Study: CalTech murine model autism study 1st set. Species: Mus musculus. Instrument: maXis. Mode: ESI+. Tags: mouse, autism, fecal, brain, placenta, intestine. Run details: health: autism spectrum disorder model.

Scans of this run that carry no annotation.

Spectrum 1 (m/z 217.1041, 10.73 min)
91.9484, 4.5
133.9299, 6.7
174.9547, 10.5
176.9557, 4.1
192.0143, 3.4
192.9053, 3.9
193.9683, 3.7
217.1047, 100.0

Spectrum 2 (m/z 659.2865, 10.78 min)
119.0789, 4.4
160.1305, 4.3
184.0911, 3.2
223.9334, 3.4
263.2321, 4.4
294.9686, 3.4
306.3711, 4.0
449.1829, 4.4
476.1500, 3.2
476.1909, 5.1
549.2766, 4.1
563.4351, 3.3
577.2062, 4.8
582.2528, 3.4
610.2729, 3.2
615.7893, 3.0
618.1866, 3.7
639.1421, 4.1
640.3080, 3.0
656.3318, 4.9
657.4534, 5.8
659.2891, 100.0

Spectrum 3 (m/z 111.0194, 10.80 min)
78.9964, 44.6
83.9966, 10.7
88.0039, 100.0
88.9997, 25.3
93.0040, 21.0
97.0088, 80.7
98.0090, 25.8
100.0104, 61.8
101.0102, 12.9
109.0182, 50.2

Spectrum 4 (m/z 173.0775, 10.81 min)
127.8503, 8.1
130.0593, 5.3
131.0628, 5.9
133.9362, 12.8
133.9671, 7.5
142.9707, 8.1
149.9608, 5.3
154.9626, 10.3
158.9804, 6.2
159.9443, 5.3
173.0757, 100.0

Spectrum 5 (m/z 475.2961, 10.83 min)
134.9984, 7.2
238.9662, 6.8
251.0471, 56.0
252.0529, 16.7
255.0860, 6.8
305.0753, 7.7
307.1052, 42.7
341.2535, 8.8
363.1721, 85.1
364.1770, 14.9
372.8935, 6.3
401.2622, 7.2
419.1278, 7.0
419.1824, 8.6
419.2364, 100.0
420.2318, 9.0
433.1780, 7.0
433.9678, 6.8
437.7500, 9.0
459.2165, 8.8
460.2633, 6.8
475.2986, 66.8

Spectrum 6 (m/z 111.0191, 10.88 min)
78.9981, 93.9
79.9934, 22.0
83.9943, 51.5
88.0044, 53.0
89.0015, 34.8
93.0011, 25.0
96.0063, 16.7
97.0092, 56.8
97.9957, 12.1
98.0098, 24.2
100.0143, 100.0
101.0110, 28.8
101.0315, 36.4
101.0837, 13.6
106.0139, 34.1
109.0210, 51.5

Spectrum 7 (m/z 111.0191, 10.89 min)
78.9976, 53.5
79.0389, 14.5
79.0845, 13.4
88.0042, 27.3
88.9976, 15.1
92.9970, 17.4
97.0065, 93.0
98.0085, 22.1
100.0102, 100.0
101.0110, 37.8
106.0320, 16.3
109.0169, 43.6

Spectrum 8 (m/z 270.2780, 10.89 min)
135.0090, 7.6
190.8774, 4.5
202.9892, 5.9
209.0848, 5.7
211.1298, 4.3
229.2394, 6.6
253.1573, 5.0
270.2799, 100.0

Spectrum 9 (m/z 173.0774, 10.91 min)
116.0297, 10.0
130.9312, 9.7
131.0444, 6.5
138.0929, 5.9
155.9590, 10.3
156.1476, 4.7
173.0782, 100.0

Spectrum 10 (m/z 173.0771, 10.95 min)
102.9474, 5.4
108.0400, 4.0
114.0880, 4.5
127.0281, 5.2
130.0644, 4.7
130.9408, 4.9
131.1162, 5.9
132.1018, 5.9
139.9911, 5.9
144.9694, 7.9
148.9406, 6.2
151.9407, 8.2
155.9714, 14.1
173.0775, 100.0

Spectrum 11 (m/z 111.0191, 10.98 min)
78.9989, 30.3
83.9968, 7.0
88.0041, 100.0
89.0016, 21.5
90.9987, 15.3
93.0009, 6.5
93.9122, 7.7
93.9868, 4.6
97.0094, 64.4
98.0062, 36.8
99.0132, 6.5
100.0111, 36.1
101.0116, 9.4
106.0142, 9.7
109.0121, 14.0

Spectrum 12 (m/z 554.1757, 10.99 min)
149.0429, 5.3
190.9980, 5.2
207.0304, 26.2
223.0621, 62.2
224.0604, 10.4
225.0438, 36.2
265.0182, 8.9
266.9984, 15.5
268.9747, 6.0
281.0481, 16.3
282.0489, 6.2
285.0080, 16.0
297.0809, 15.4
299.0613, 27.0
300.0617, 12.3
301.0507, 5.9
355.0670, 44.9
356.0714, 14.8
357.0616, 14.4
371.1000, 100.0
372.0998, 29.7
373.1022, 27.1

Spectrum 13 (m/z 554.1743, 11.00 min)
150.0540, 9.5
167.0607, 8.3
207.0323, 24.3
208.0350, 12.4
223.0622, 54.0
224.0649, 13.2
225.0440, 19.0
227.0435, 10.5
266.9980, 24.1
281.0490, 15.9
285.0070, 12.4
299.0584, 23.5
355.0674, 46.2
356.0506, 7.8
356.0778, 9.5
357.0723, 21.4
371.0220, 8.0
371.0979, 100.0
372.1041, 33.0
373.0895, 15.1
412.7653, 10.9
519.1502, 8.0

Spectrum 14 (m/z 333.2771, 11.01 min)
81.0695, 13.1
101.0702, 11.7
133.1026, 13.1
161.1294, 11.7
163.1114, 11.3
168.8620, 9.5
177.1681, 14.4
178.8508, 10.4
189.1238, 18.9
191.1758, 17.1
205.1918, 13.1
231.2079, 12.2
235.1647, 10.4
251.2105, 21.6
265.2271, 9.9
269.8370, 12.6
291.1681, 17.6
301.1301, 15.8
315.2507, 14.0
315.2767, 13.5
316.2596, 11.3
333.2789, 100.0

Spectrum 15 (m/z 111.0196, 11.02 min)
78.9976, 52.7
79.9967, 9.9
83.9965, 24.8
84.9933, 14.4
88.0025, 100.0
88.0226, 12.6
92.9992, 24.3
96.9801, 11.3
97.0099, 69.8
98.0032, 47.3
99.0151, 12.2
99.9369, 9.9
100.0116, 71.2
101.0107, 33.8
106.0134, 12.6
106.9822, 9.0
109.0188, 45.9
109.1148, 11.3
111.0171, 20.3

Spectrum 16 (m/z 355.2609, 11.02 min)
79.0191, 10.1
99.0614, 9.8
124.0428, 9.8
124.9826, 4.9
199.1500, 5.2
230.1422, 6.2
254.2563, 10.4
285.0059, 8.5
331.2949, 18.2
350.4073, 6.2
353.2119, 6.2
353.2852, 18.6
355.2618, 100.0

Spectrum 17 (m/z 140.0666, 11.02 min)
80.9482, 6.5
81.0697, 8.1
96.0792, 11.1
116.9833, 5.5
118.9647, 7.3
119.9561, 3.8
140.0665, 100.0

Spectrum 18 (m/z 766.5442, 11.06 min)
121.1009, 4.6
184.0723, 100.0
185.0733, 7.0
203.1798, 5.4
331.2832, 8.3
339.2881, 15.8
388.2802, 4.6
577.5240, 7.5
593.4099, 4.6
622.4852, 4.6
623.4938, 5.8
625.5130, 72.4
626.5220, 26.0
627.5281, 12.4
707.4972, 4.8
727.4155, 5.4
727.4730, 9.5
762.5889, 6.8
763.5055, 5.3
763.5940, 9.2
764.5453, 16.9
766.5369, 52.5

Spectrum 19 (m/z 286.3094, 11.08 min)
83.0876, 6.6
135.1166, 7.1
135.9904, 5.1
184.9515, 6.9
194.8697, 4.6
202.8690, 7.1
215.8879, 7.1
220.8755, 5.3
223.8706, 5.6
230.8867, 8.9
231.8649, 4.6
232.8604, 4.8
233.9075, 7.1
235.8983, 6.6
238.8820, 9.7
242.8844, 5.3
263.8853, 9.4
268.2845, 6.4
271.1856, 6.4
284.2941, 10.9
284.3242, 6.4
286.3110, 100.0

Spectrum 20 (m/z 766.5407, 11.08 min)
81.0687, 10.1
124.9996, 13.3
133.1010, 10.3
147.0762, 9.6
151.1450, 8.5
184.0732, 100.0
185.0717, 7.4
186.0790, 9.4
265.2497, 7.0
339.2890, 26.0
578.5112, 17.1
625.4172, 9.4
625.5211, 90.4
626.4418, 6.8
626.5111, 45.2
627.5307, 19.5
727.4558, 11.4
762.5979, 18.0
763.6157, 14.6
764.5339, 10.4
764.5901, 8.6
766.5393, 95.8

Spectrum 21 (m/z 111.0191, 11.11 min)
83.9935, 9.4
88.0018, 100.0
89.0049, 6.8
97.0088, 46.0
98.0052, 14.7
100.0116, 43.9
101.0094, 33.4
106.0152, 21.9
109.0201, 10.8
111.0194, 26.6

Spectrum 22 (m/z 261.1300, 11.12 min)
90.9694, 8.4
121.0721, 8.4
132.9938, 10.1
133.9762, 11.9
162.0961, 4.5
191.1048, 9.1
214.1018, 7.0
243.8797, 4.9
246.1525, 6.6
261.1310, 100.0

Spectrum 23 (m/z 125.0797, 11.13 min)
92.9707, 42.6
98.0598, 30.8
107.0623, 29.8
108.0593, 34.0
108.9607, 35.1
115.9307, 27.7
115.9676, 100.0
116.9686, 41.5

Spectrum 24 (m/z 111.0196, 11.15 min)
78.9969, 33.3
88.0023, 95.5
91.0076, 13.6
97.0109, 61.4
98.0035, 37.9
98.9206, 8.3
100.0133, 100.0
101.0103, 19.7
102.9439, 5.7
106.0134, 30.7
109.0033, 11.4

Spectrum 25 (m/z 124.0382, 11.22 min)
78.0343, 3.7
115.9647, 2.8
116.9710, 4.5
124.0373, 100.0

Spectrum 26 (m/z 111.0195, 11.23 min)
78.9989, 53.9
83.9960, 16.4
84.9902, 11.0
87.8635, 16.0
88.0031, 100.0
88.9466, 8.2
89.0103, 28.8
89.1031, 5.5
92.0006, 14.6
97.0080, 78.1
98.0036, 39.7
100.0133, 25.1
101.0113, 11.4
105.9898, 14.2
106.0139, 43.4
107.0128, 15.1
109.0176, 35.2

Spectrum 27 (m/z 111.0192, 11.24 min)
78.9991, 68.1
83.9964, 21.7
88.0025, 30.6
88.9977, 12.8
92.9997, 27.2
97.0093, 100.0
100.0105, 56.6
101.9466, 10.2
105.9984, 13.2
109.0175, 23.0

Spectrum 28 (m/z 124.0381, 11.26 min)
78.0328, 1.9
80.0522, 7.9
115.9596, 4.1
116.9698, 2.7
124.0392, 100.0

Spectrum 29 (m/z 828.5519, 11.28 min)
124.9993, 3.6
146.9808, 19.3
184.0723, 100.0
185.0754, 3.4
269.2320, 4.4
305.9824, 4.7
319.9377, 4.0
441.2443, 3.2
503.3645, 3.9
623.5167, 5.3
628.5476, 3.9
645.4894, 21.1
646.5007, 3.2
647.4994, 4.9
649.5201, 3.2
769.4747, 17.4
770.4774, 8.5
771.4933, 4.8
773.5531, 5.7
825.5270, 4.7
825.5697, 5.3
828.5568, 76.9

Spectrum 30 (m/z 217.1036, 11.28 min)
133.9291, 17.8
134.9292, 4.0
135.9247, 18.5
175.9590, 14.2
176.9503, 6.4
176.9772, 8.5
192.9680, 7.0
217.1027, 100.0

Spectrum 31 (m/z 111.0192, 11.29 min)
75.9080, 50.0
78.9966, 50.0
83.9960, 54.3
88.0049, 65.2
93.0603, 47.8
96.0660, 58.7
97.0082, 63.0
100.0108, 52.2
101.0116, 97.8
107.0110, 100.0
109.0211, 69.6

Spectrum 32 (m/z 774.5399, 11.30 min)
105.0669, 6.3
145.9953, 5.4
146.9831, 9.0
184.0711, 100.0
185.0709, 5.3
385.2715, 50.0
386.2766, 11.9
390.2676, 14.4
464.3065, 4.7
508.2845, 5.7
629.5429, 5.7
630.5424, 5.7
633.5275, 19.9
635.5326, 6.8
770.5015, 7.0
770.5448, 6.5
770.5985, 7.8
771.5048, 11.7
771.5841, 6.1
772.4973, 5.9
772.5886, 20.4
774.5460, 63.6

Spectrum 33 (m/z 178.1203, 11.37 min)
91.0501, 5.1
101.9824, 5.4
119.0492, 30.0
120.0505, 7.3
134.0980, 10.5
135.9078, 6.7
137.9221, 8.0
145.0880, 8.0
155.0409, 11.5
170.9907, 10.2
178.1207, 100.0

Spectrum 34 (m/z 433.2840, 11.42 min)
86.0948, 6.6
140.9851, 3.8
173.1040, 4.7
181.0239, 4.4
184.0711, 4.7
189.0057, 5.5
201.9955, 4.2
202.1202, 7.0
215.1261, 4.1
216.1328, 8.1
217.1383, 4.9
231.1491, 7.2
307.0002, 4.2
317.1434, 4.1
361.1917, 6.3
375.2123, 8.3
389.2232, 3.5
391.2465, 6.8
416.2592, 4.1
418.2617, 4.9
431.3011, 3.6
433.2842, 100.0

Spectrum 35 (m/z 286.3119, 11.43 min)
115.9632, 11.9
116.9699, 9.1
126.9662, 11.9
210.8787, 11.0
215.8879, 21.5
220.8806, 11.0
228.8837, 9.1
230.8709, 13.7
231.0599, 14.6
232.8584, 13.7
233.9030, 20.1
238.8805, 10.0
243.8808, 9.1
244.0456, 11.0
245.1714, 7.8
245.8853, 42.5
261.8934, 83.5
263.8864, 10.0
279.9037, 7.3
280.9042, 8.2
286.3107, 100.0

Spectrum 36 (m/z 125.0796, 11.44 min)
84.0557, 100.0
102.9466, 56.7
115.9619, 45.9
116.9617, 70.2

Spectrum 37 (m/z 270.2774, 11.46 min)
162.1016, 6.8
206.8847, 6.2
210.0492, 7.1
235.1643, 6.8
248.8648, 6.5
270.2810, 100.0

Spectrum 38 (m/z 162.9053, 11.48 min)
76.0359, 63.6
109.9689, 63.6
116.9720, 61.4
120.0408, 54.5
130.8941, 36.4
136.0896, 61.4
162.9028, 100.0

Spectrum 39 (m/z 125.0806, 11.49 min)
84.9436, 15.3
115.9588, 60.6
116.9733, 12.4
119.9857, 13.5
125.0798, 100.0

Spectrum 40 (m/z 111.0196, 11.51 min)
78.9976, 47.1
79.0844, 10.1
83.9952, 27.7
88.0045, 92.4
91.0063, 10.8
91.0817, 9.7
97.0100, 99.3
98.0053, 15.8
100.0125, 100.0
101.0076, 19.8
106.0130, 41.4
109.0157, 32.4
111.0183, 10.1

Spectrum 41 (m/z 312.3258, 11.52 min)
85.0980, 10.8
162.9077, 5.2
187.1744, 6.1
242.8519, 4.5
266.0272, 4.0
267.2720, 7.3
270.2769, 27.3
288.1147, 3.8
312.3270, 100.0

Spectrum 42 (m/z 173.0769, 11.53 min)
130.0589, 29.2
151.9377, 4.6
153.9618, 6.9
173.0776, 100.0

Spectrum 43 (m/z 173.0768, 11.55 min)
90.9761, 9.3
131.0585, 6.3
151.9406, 14.9
156.9621, 7.5
173.0784, 100.0

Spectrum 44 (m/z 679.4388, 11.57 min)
90.9759, 3.3
167.1102, 4.0
185.0542, 3.4
211.0941, 5.9
257.0357, 3.3
271.1418, 4.0
289.2152, 3.0
477.2859, 3.4
483.3652, 3.0
491.3282, 3.3
543.4136, 3.9
605.1866, 3.7
613.0717, 3.0
613.1500, 3.9
618.5613, 3.3
641.1845, 16.5
642.1962, 5.5
643.1897, 5.6
659.1886, 5.2
661.6744, 4.0
675.5507, 4.8
679.4413, 100.0

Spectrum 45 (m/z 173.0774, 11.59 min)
92.9029, 5.4
130.9310, 8.8
133.9208, 4.8
150.9687, 5.1
153.9514, 5.4
154.1226, 9.4
173.0804, 100.0

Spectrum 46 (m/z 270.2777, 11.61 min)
112.1073, 5.3
124.0841, 7.8
132.9816, 5.3
152.0612, 5.9
207.0325, 7.5
255.1390, 10.6
260.1325, 7.8
270.2807, 100.0

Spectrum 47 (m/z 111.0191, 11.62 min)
83.9956, 18.0
84.9958, 7.3
88.0028, 100.0
88.1098, 17.7
89.0025, 11.1
90.9278, 11.4
91.0075, 19.0
97.0089, 61.2
98.0077, 9.3
100.0108, 36.0
100.9929, 3.8
109.0141, 9.3
111.0198, 16.6

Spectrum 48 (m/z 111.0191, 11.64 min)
78.9978, 54.9
83.9945, 13.0
84.9924, 16.1
88.0025, 100.0
89.0001, 13.0
93.0012, 11.2
97.0083, 57.6
97.9874, 10.7
100.0124, 24.1
111.0181, 10.7

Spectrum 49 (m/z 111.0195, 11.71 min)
78.9981, 35.3
83.9966, 19.4
88.0041, 100.0
89.0016, 52.5
91.0045, 42.5
92.9992, 9.4
97.0092, 66.2
98.0045, 48.2
101.0113, 21.6
106.0141, 23.0
109.0186, 43.9

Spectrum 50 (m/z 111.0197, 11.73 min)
78.9984, 18.0
79.9751, 13.9
83.9963, 11.3
88.0034, 100.0
89.0015, 11.7
94.0778, 6.4
97.0098, 13.9
97.9942, 17.7
98.0100, 10.9
100.0112, 53.4
102.9442, 4.5
106.0132, 9.0
109.0155, 11.7

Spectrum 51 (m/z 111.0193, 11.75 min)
78.9977, 45.2
79.9933, 14.3
88.0035, 100.0
91.0040, 9.7
97.0145, 12.8
98.0096, 16.8
98.9200, 11.5
100.0138, 22.7
101.0051, 8.1

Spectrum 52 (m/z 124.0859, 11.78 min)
116.9718, 3.2
124.0845, 100.0

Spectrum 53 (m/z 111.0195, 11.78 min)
78.9955, 100.0
83.9960, 9.0
84.9432, 15.5
88.0029, 68.4
93.0006, 14.2
97.0096, 94.8
98.0029, 28.4
100.0145, 42.6
106.0126, 19.4
107.0125, 14.2
109.0193, 52.2
111.0206, 23.9

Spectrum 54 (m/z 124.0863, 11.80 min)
115.9633, 3.6
124.0861, 100.0

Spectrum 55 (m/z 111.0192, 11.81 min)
78.9959, 12.1
79.0840, 5.5
79.9956, 10.7
88.0038, 100.0
89.9031, 5.9
91.0068, 9.2
93.0014, 10.3
97.0084, 32.3
100.0119, 23.9
109.0194, 11.0
109.1265, 18.0
111.0189, 8.1

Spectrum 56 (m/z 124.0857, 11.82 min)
83.0622, 2.4
85.0367, 1.7
115.9612, 3.1
116.9718, 2.0
124.0854, 100.0

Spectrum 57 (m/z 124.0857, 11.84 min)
80.0508, 3.8
83.0586, 6.2
115.9616, 3.4
116.9706, 3.8
124.0860, 100.0

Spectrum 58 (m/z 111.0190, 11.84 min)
78.9978, 14.0
79.9971, 16.9
88.0020, 69.8
88.0345, 12.8
88.0946, 15.7
91.0113, 12.8
93.0004, 14.0
93.9956, 7.0
97.0096, 72.7
98.0025, 28.5
100.0124, 91.3
105.9915, 19.2
106.0110, 33.7
109.0170, 100.0

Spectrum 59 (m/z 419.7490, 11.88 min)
86.0979, 100.0
95.0808, 36.3
124.9965, 56.2
166.0648, 88.8
179.0069, 46.2
184.0307, 65.0
184.0717, 97.5
185.0193, 41.3
185.0781, 37.5
189.0090, 50.0
193.0449, 43.8
213.0185, 61.2
221.0561, 41.3
231.0334, 42.5
247.0900, 60.0
249.0946, 37.5
258.1109, 55.0
264.0680, 36.3
338.0531, 38.7
353.1737, 37.5
358.1782, 45.0
362.1725, 48.8

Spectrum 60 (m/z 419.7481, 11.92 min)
86.0968, 59.0
125.0026, 31.4
132.9897, 39.0
137.0000, 37.1
141.9990, 45.7
156.0180, 34.3
169.0273, 32.4
171.1382, 50.5
174.9876, 65.7
184.0749, 100.0
191.0079, 39.0
209.0043, 40.9
265.0745, 33.3
319.1217, 39.0
324.1171, 31.4
337.1908, 37.1
354.2034, 65.7
358.1683, 47.6
359.1537, 34.3
361.1655, 46.7
363.1710, 61.9
419.7483, 63.8
